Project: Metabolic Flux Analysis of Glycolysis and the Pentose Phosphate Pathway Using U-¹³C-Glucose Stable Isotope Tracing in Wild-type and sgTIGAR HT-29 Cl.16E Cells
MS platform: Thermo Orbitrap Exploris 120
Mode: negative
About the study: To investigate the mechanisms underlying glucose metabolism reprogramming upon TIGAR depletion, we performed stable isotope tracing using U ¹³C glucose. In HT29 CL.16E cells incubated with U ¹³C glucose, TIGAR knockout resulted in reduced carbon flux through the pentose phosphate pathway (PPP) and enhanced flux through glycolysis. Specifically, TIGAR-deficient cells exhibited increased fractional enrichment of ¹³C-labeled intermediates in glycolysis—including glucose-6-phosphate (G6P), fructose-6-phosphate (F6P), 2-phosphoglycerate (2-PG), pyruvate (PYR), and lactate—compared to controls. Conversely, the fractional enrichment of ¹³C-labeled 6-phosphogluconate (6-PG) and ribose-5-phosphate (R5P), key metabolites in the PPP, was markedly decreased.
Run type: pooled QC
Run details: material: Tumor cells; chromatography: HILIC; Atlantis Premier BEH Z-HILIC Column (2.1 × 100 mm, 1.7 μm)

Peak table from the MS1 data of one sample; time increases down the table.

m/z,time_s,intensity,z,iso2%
145.027,284,1.9e5,-,-
92.025,284,1.3e5,-,-
126.905,284,8.6e4,-,-
143.916,284,3.3e4,-,-
74.027,285,1.0e5,-,-
134.895,285,4.4e4,-,-
148.970,285,2.7e4,-,-
87.009,286,8.8e4,-,-
141.010,286,6.1e4,-,-
141.011,286,6.0e4,-,-
114.921,286,3.1e4,-,-
135.042,287,2.3e5,-,-
98.949,287,8.6e4,-,-
97.029,287,3.5e4,-,-
113.036,287,1.2e5,-,-
124.007,287,1.2e5,-,-
112.040,287,2.3e4,-,-
72.993,287,1.3e5,-,-
115.004,287,8.7e4,-,-
129.019,287,3.9e4,-,-
135.042,288,2.5e5,-,-
133.014,288,2.0e5,1,-
73.030,288,1.8e5,1,-
71.014,288,1.2e5,1,-
99.009,288,1.1e5,-,-
125.024,288,9.8e4,1,6
78.919,288,6.4e4,-,-
97.030,288,5.0e4,-,-
113.024,288,4.3e4,-,-
103.018,288,3.9e4,-,-
103.004,288,2.8e4,-,-
130.029,288,2.1e4,-,-
118.016,288,1.6e5,-,-
80.917,288,6.2e4,-,-
111.009,288,2.2e4,-,-
134.047,289,2.4e5,-,-
121.016,289,1.6e5,-,-
126.905,289,1.3e5,-,-
72.993,289,1.2e5,-,-
92.025,289,1.0e5,-,-
80.002,289,2.1e5,-,-
72.993,290,9.6e4,-,-
99.926,290,6.9e4,-,-
117.929,291,1.9e5,1,-
114.934,291,7.5e4,-,-
118.927,291,4.9e4,-,-
106.041,291,3.5e4,-,-
83.025,291,1.3e5,-,-
85.004,292,2.7e5,-,-
104.013,292,8.8e4,-,-
101.024,292,5.3e4,-,-
143.916,292,4.6e4,-,-
121.016,292,1.2e5,-,-
145.027,292,1.1e5,-,-
119.947,292,6.3e4,-,-
136.026,292,6.0e4,-,-
141.024,292,5.8e4,-,-
101.061,293,8.5e4,-,-
143.991,293,3.3e4,-,-
134.047,293,2.3e5,-,-
131.035,293,1.5e5,1,-
92.025,293,1.1e5,-,-
118.016,293,1.0e5,-,-
98.949,293,8.1e4,-,-
141.010,293,5.6e4,-,-
112.999,293,4.6e4,-,-
121.944,293,2.5e4,-,-
111.020,294,6.7e4,1,-
87.045,294,6.5e4,-,-
119.947,294,6.8e4,-,-
75.009,294,6.7e4,-,-
125.043,294,2.4e4,-,-
118.051,294,2.7e5,-,-
104.035,295,2.0e5,-,-
136.026,295,6.3e4,-,-
141.011,295,5.8e4,-,-
96.020,296,1.8e5,-,-
78.919,296,4.9e4,-,-
84.991,296,1.8e5,-,-
83.025,296,1.3e5,-,-
98.025,296,4.5e4,-,-
136.892,297,1.4e5,-,-
93.009,297,1.2e5,-,-
101.024,297,5.1e4,-,-
73.030,297,1.5e5,-,-
78.959,297,7.6e4,-,-
96.970,297,5.8e4,-,-
103.004,298,7.7e4,-,-
79.018,298,4.2e4,-,-
85.004,298,2.6e5,-,-
80.002,298,1.4e5,-,-
116.072,299,2.5e5,-,-
87.045,299,1.3e5,1,-
83.025,299,1.2e5,1,-
94.981,299,5.8e4,-,-
118.927,299,3.7e4,-,-
91.030,299,9.5e4,1,5
134.047,300,2.3e5,-,-
101.061,300,8.0e4,-,-
126.031,300,6.0e4,-,-
115.004,300,5.6e4,-,-
133.014,300,1.2e5,-,-
145.027,300,9.8e4,-,-
98.949,300,8.2e4,-,-
109.016,300,6.8e4,-,-
79.018,300,4.0e4,-,-
131.083,300,3.4e4,-,-
84.991,301,1.8e5,-,-
135.042,301,1.5e5,-,-
111.020,301,6.7e4,-,-
75.009,301,6.5e4,-,-
87.056,301,2.4e4,-,-
122.034,301,2.2e4,-,-
96.020,301,1.7e5,-,-
104.013,301,8.0e4,-,-
98.025,301,4.3e4,-,-
141.011,301,3.9e4,-,-
117.929,302,1.4e5,-,-
131.046,302,1.2e5,1,-
109.016,302,7.0e4,-,-
135.895,302,6.0e4,-,-
80.002,302,1.6e5,-,-
118.016,302,1.1e5,-,-
145.027,302,9.7e4,-,-
101.061,302,7.5e4,-,-
112.015,302,6.9e4,-,-
96.970,302,6.5e4,-,-
79.018,302,4.2e4,-,-
134.047,303,2.2e5,-,-
119.947,303,6.3e4,-,-
102.056,303,1.3e5,-,-
138.971,303,4.1e4,-,-
116.072,304,2.3e5,-,-
136.892,304,1.6e5,-,-
96.970,304,6.6e4,-,-
143.108,304,4.8e4,-,-
135.042,304,1.4e5,-,-
83.025,304,1.2e5,-,-
101.061,304,7.7e4,-,-
93.009,305,1.2e5,-,-
126.031,305,5.5e4,-,-
115.004,305,5.5e4,-,-
129.019,305,2.5e4,-,-
101.981,305,2.5e4,-,-
84.991,305,1.7e5,-,-
92.025,305,1.1e5,-,-
75.009,305,6.4e4,-,-
104.035,305,5.5e4,-,-
125.981,305,5.4e4,-,-
141.010,305,4.1e4,-,-
73.030,306,1.5e5,-,-
119.017,306,9.9e4,-,-
109.016,306,6.6e4,-,-
96.009,306,4.0e4,-,-
76.970,306,2.6e4,-,-
118.051,306,2.4e5,-,-
145.027,306,9.7e4,-,-
141.010,306,3.1e4,-,-
75.009,307,6.9e4,1,-
140.012,307,4.7e4,-,-
152.996,307,4.7e4,-,-
133.014,307,2.3e5,-,-
115.004,307,9.1e4,-,-
72.993,307,8.2e4,-,-
152.002,307,2.3e4,-,-
95.025,308,4.1e4,-,-
85.004,308,2.6e5,-,-
71.014,308,5.3e4,-,-
98.025,308,4.7e4,1,-
98.949,308,8.0e4,-,-
126.031,308,5.5e4,-,-
101.024,308,4.6e4,-,-
80.002,309,1.4e5,-,-
112.922,309,8.2e4,-,-
148.970,309,3.2e4,-,-
117.929,309,1.3e5,-,-
72.993,309,8.0e4,-,-
94.981,309,6.2e4,-,-
78.919,309,4.4e4,-,-
106.041,310,3.5e4,1,-
78.959,310,1.3e5,-,-
126.031,310,6.1e4,-,-
111.020,311,7.1e4,-,-
141.011,311,3.6e4,-,-
116.072,311,2.2e5,-,-
96.009,312,3.8e4,-,-
116.072,313,2.2e5,-,-
73.030,313,1.5e5,-,-
117.929,313,1.2e5,-,-
94.981,313,6.4e4,-,-
143.991,313,3.1e4,-,-
83.025,313,1.3e5,-,-
96.970,313,8.6e4,-,-
115.004,313,6.5e4,-,-
135.895,313,6.2e4,-,-
75.009,313,5.8e4,-,-
109.016,313,6.5e4,-,-
111.020,314,6.9e4,-,-
91.030,314,1.0e5,-,-
126.031,314,5.6e4,-,-
